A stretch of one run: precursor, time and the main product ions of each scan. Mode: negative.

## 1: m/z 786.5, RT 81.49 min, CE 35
|peak_mz|relative abundance|
|:---|:---|
|283.3|6|
|417.4|5|
|419.3|15|
|699.4|100|

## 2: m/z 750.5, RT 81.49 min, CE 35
|peak_mz|relative abundance|
|:---|:---|
|690.4|21|
|691.5|100|

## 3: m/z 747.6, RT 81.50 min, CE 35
|peak_mz|relative abundance|
|:---|:---|
|661.4|4|
|687.8|36|
|688.6|100|

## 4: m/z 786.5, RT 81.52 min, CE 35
|peak_mz|relative abundance|
|:---|:---|
|283.3|6|
|417.3|6|
|419.4|14|
|437.4|4|
|699.4|100|

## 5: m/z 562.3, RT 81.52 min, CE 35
|peak_mz|relative abundance|
|:---|:---|
|502.3|100|

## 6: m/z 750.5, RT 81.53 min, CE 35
|peak_mz|relative abundance|
|:---|:---|
|690.5|100|
|691.5|92|

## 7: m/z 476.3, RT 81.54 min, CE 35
|peak_mz|relative abundance|
|:---|:---|
|279.3|100|

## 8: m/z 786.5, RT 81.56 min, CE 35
|peak_mz|relative abundance|
|:---|:---|
|283.4|6|
|415.3|4|
|417.2|5|
|419.3|14|
|699.4|100|

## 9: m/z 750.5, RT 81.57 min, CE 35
|peak_mz|relative abundance|
|:---|:---|
|690.5|81|
|691.5|100|

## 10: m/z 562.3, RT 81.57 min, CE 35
|peak_mz|relative abundance|
|:---|:---|
|502.3|100|
|515.1|4|

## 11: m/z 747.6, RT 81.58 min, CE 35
|peak_mz|relative abundance|
|:---|:---|
|687.7|20|
|688.6|100|

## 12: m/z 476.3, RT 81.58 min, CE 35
|peak_mz|relative abundance|
|:---|:---|
|279.3|100|

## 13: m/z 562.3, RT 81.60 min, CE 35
|peak_mz|relative abundance|
|:---|:---|
|502.3|100|
|515.1|5|

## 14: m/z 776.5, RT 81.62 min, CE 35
|peak_mz|relative abundance|
|:---|:---|
|716.4|100|

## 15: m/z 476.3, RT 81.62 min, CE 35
|peak_mz|relative abundance|
|:---|:---|
|279.3|100|

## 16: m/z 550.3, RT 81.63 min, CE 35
|peak_mz|relative abundance|
|:---|:---|
|490.3|100|

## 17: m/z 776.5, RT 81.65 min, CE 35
|peak_mz|relative abundance|
|:---|:---|
|716.4|100|

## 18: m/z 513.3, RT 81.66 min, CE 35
|peak_mz|relative abundance|
|:---|:---|
|253.2|9|
|277.2|100|

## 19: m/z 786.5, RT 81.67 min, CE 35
|peak_mz|relative abundance|
|:---|:---|
|283.5|4|
|415.3|4|
|419.2|15|
|699.5|100|
|700.5|40|

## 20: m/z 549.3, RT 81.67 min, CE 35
|peak_mz|relative abundance|
|:---|:---|
|202.9|16|
|253.1|16|
|277.3|100|
|279.2|17|
|339.3|16|
|376.5|12|
|389.1|14|
|477.5|18|
|481.0|18|
|496.3|14|
|504.5|17|
|511.4|15|
|512.9|64|
|520.6|14|

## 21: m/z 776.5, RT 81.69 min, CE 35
|peak_mz|relative abundance|
|:---|:---|
|716.5|100|

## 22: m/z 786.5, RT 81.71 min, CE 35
|peak_mz|relative abundance|
|:---|:---|
|283.3|7|
|417.3|6|
|419.3|17|
|420.4|4|
|699.5|100|
|700.4|47|

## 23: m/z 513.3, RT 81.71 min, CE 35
|peak_mz|relative abundance|
|:---|:---|
|253.2|8|
|277.2|100|

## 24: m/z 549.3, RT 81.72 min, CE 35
|peak_mz|relative abundance|
|:---|:---|
|253.1|20|
|277.3|100|
|323.4|9|
|361.2|10|
|403.2|10|
|417.4|10|
|458.6|25|
|461.5|9|
|490.5|82|
|491.1|10|
|512.3|14|
|513.4|59|
|518.5|16|
|531.4|62|

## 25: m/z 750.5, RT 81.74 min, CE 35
|peak_mz|relative abundance|
|:---|:---|
|689.8|45|
|690.5|100|

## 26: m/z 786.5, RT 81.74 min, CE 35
|peak_mz|relative abundance|
|:---|:---|
|283.3|7|
|417.3|5|
|419.3|19|
|420.4|6|
|437.4|4|
|699.5|100|
|700.4|77|

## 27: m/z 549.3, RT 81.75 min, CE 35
|peak_mz|relative abundance|
|:---|:---|
|277.3|100|
|483.9|29|
|485.4|19|
|488.2|22|
|489.9|48|
|490.6|26|
|491.5|17|
|493.2|21|
|502.9|26|
|505.6|17|
|512.3|33|
|513.0|43|
|514.2|34|
|530.9|35|

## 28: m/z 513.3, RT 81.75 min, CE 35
|peak_mz|relative abundance|
|:---|:---|
|253.2|7|
|277.3|100|

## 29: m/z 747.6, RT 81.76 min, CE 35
|peak_mz|relative abundance|
|:---|:---|
|688.5|22|
|689.7|100|

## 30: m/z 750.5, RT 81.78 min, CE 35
|peak_mz|relative abundance|
|:---|:---|
|689.7|50|
|690.5|100|

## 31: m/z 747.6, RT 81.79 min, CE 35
|peak_mz|relative abundance|
|:---|:---|
|688.7|17|
|689.7|100|

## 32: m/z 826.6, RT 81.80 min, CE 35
|peak_mz|relative abundance|
|:---|:---|
|766.5|100|

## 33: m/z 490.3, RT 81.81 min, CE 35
|peak_mz|relative abundance|
|:---|:---|
|265.2|6|
|279.2|100|
|454.2|70|
|455.3|6|

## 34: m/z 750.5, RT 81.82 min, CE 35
|peak_mz|relative abundance|
|:---|:---|
|689.8|46|
|690.5|100|

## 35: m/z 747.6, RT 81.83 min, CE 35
|peak_mz|relative abundance|
|:---|:---|
|687.6|100|

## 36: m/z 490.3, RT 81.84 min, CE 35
|peak_mz|relative abundance|
|:---|:---|
|265.3|5|
|279.3|100|
|454.2|44|

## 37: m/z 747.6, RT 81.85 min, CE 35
|peak_mz|relative abundance|
|:---|:---|
|689.5|100|

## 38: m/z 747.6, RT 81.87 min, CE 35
|peak_mz|relative abundance|
|:---|:---|
|687.6|100|

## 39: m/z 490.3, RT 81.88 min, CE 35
|peak_mz|relative abundance|
|:---|:---|
|279.3|100|
|454.3|26|

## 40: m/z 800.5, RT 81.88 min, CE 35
|peak_mz|relative abundance|
|:---|:---|
|713.5|5|
|740.5|100|

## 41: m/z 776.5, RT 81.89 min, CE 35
|peak_mz|relative abundance|
|:---|:---|
|687.7|6|
|716.4|24|
|717.5|100|

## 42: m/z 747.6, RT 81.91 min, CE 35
|peak_mz|relative abundance|
|:---|:---|
|687.6|100|

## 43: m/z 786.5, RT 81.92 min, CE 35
|peak_mz|relative abundance|
|:---|:---|
|283.3|6|
|417.3|5|
|419.3|16|
|699.4|100|

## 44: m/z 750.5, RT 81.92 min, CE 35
|peak_mz|relative abundance|
|:---|:---|
|690.5|31|
|691.5|100|

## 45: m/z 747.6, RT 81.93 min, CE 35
|peak_mz|relative abundance|
|:---|:---|
|687.8|22|
|688.6|100|

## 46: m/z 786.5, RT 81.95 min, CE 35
|peak_mz|relative abundance|
|:---|:---|
|283.4|7|
|415.4|4|
|417.3|7|
|419.4|14|
|437.4|4|
|699.4|100|

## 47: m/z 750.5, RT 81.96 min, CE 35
|peak_mz|relative abundance|
|:---|:---|
|689.9|7|
|690.5|94|
|691.5|100|

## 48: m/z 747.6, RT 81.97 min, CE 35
|peak_mz|relative abundance|
|:---|:---|
|687.6|20|
|688.6|100|

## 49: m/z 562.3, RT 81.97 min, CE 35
|peak_mz|relative abundance|
|:---|:---|
|502.4|100|

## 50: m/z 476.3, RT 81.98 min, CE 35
|peak_mz|relative abundance|
|:---|:---|
|279.2|100|

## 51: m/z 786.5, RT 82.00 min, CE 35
|peak_mz|relative abundance|
|:---|:---|
|283.4|7|
|415.2|4|
|417.4|5|
|419.4|14|
|437.3|4|
|699.4|100|

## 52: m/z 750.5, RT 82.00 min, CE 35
|peak_mz|relative abundance|
|:---|:---|
|690.5|100|
|691.5|86|

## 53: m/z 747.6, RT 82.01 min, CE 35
|peak_mz|relative abundance|
|:---|:---|
|661.4|5|
|688.1|57|
|688.8|100|

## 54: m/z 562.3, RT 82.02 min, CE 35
|peak_mz|relative abundance|
|:---|:---|
|502.3|100|

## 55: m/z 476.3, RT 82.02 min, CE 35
|peak_mz|relative abundance|
|:---|:---|
|279.2|100|

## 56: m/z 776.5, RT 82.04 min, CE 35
|peak_mz|relative abundance|
|:---|:---|
|716.4|100|

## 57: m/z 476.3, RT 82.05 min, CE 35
|peak_mz|relative abundance|
|:---|:---|
|279.2|100|

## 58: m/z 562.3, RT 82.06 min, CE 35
|peak_mz|relative abundance|
|:---|:---|
|502.3|100|

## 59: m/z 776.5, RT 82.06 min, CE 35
|peak_mz|relative abundance|
|:---|:---|
|687.6|6|
|716.6|57|
|717.6|100|

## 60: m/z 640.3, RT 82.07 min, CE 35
|peak_mz|relative abundance|
|:---|:---|
|281.4|14|
|478.3|100|

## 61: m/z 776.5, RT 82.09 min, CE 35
|peak_mz|relative abundance|
|:---|:---|
|716.4|100|

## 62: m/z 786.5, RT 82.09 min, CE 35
|peak_mz|relative abundance|
|:---|:---|
|283.2|7|
|417.3|5|
|419.3|16|
|699.4|100|
|700.5|43|

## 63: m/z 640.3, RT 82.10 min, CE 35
|peak_mz|relative abundance|
|:---|:---|
|281.4|12|
|478.3|100|

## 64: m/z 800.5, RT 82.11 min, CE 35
|peak_mz|relative abundance|
|:---|:---|
|713.4|5|
|740.5|100|

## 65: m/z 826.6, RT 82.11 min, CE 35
|peak_mz|relative abundance|
|:---|:---|
|766.5|100|

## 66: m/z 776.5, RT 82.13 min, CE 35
|peak_mz|relative abundance|
|:---|:---|
|716.4|100|

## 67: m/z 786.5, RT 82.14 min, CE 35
|peak_mz|relative abundance|
|:---|:---|
|283.4|7|
|415.3|4|
|417.3|6|
|419.2|19|
|420.4|6|
|437.2|4|
|699.5|100|
|700.4|77|

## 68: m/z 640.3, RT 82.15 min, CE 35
|peak_mz|relative abundance|
|:---|:---|
|281.4|13|
|478.3|100|

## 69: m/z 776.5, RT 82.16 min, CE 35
|peak_mz|relative abundance|
|:---|:---|
|687.7|6|
|716.7|24|
|717.5|100|

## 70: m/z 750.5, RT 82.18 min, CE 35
|peak_mz|relative abundance|
|:---|:---|
|689.7|50|
|690.5|100|

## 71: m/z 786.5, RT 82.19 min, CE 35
|peak_mz|relative abundance|
|:---|:---|
|283.3|6|
|415.3|4|
|417.4|6|
|419.3|13|
|420.3|5|
|699.5|100|
|700.5|62|

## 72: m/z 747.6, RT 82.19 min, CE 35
|peak_mz|relative abundance|
|:---|:---|
|689.0|41|
|689.6|100|

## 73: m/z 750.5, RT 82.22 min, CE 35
|peak_mz|relative abundance|
|:---|:---|
|689.8|46|
|690.5|100|

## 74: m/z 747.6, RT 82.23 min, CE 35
|peak_mz|relative abundance|
|:---|:---|
|688.1|6|
|689.6|100|

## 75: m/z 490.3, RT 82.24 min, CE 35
|peak_mz|relative abundance|
|:---|:---|
|279.3|100|
|454.2|42|

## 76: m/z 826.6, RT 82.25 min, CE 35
|peak_mz|relative abundance|
|:---|:---|
|766.5|100|

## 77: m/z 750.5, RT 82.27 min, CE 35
|peak_mz|relative abundance|
|:---|:---|
|689.8|39|
|690.5|100|

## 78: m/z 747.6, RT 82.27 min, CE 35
|peak_mz|relative abundance|
|:---|:---|
|687.6|100|

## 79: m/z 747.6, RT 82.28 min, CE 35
|peak_mz|relative abundance|
|:---|:---|
|687.7|5|
|689.0|13|
|689.6|100|

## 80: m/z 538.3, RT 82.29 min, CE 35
|peak_mz|relative abundance|
|:---|:---|
|478.3|100|

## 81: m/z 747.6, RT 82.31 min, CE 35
|peak_mz|relative abundance|
|:---|:---|
|687.6|100|

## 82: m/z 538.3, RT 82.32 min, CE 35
|peak_mz|relative abundance|
|:---|:---|
|478.3|100|

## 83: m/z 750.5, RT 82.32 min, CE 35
|peak_mz|relative abundance|
|:---|:---|
|690.6|11|
|691.9|25|
|692.6|100|

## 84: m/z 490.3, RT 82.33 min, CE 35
|peak_mz|relative abundance|
|:---|:---|
|279.2|100|
|454.2|67|
|455.2|9|

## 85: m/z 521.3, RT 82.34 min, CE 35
|peak_mz|relative abundance|
|:---|:---|
|467.4|100|
|485.2|5|

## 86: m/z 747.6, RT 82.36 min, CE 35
|peak_mz|relative abundance|
|:---|:---|
|687.6|100|

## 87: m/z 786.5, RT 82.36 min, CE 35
|peak_mz|relative abundance|
|:---|:---|
|283.4|6|
|415.3|5|
|417.3|5|
|419.4|13|
|699.4|100|

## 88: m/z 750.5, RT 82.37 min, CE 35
|peak_mz|relative abundance|
|:---|:---|
|690.5|25|
|691.4|100|

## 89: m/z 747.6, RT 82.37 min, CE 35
|peak_mz|relative abundance|
|:---|:---|
|687.5|9|
|688.6|100|

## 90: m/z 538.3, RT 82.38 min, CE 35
|peak_mz|relative abundance|
|:---|:---|
|478.3|100|

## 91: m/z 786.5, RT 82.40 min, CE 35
|peak_mz|relative abundance|
|:---|:---|
|283.4|7|
|415.3|4|
|417.4|5|
|419.3|16|
|699.4|100|

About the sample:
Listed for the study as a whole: food metagenome, blank sample
Mass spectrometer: LTQ-FT (Thermo Fisher Scientific)
Sample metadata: food: Bread; organism: food metagenome
Dataset: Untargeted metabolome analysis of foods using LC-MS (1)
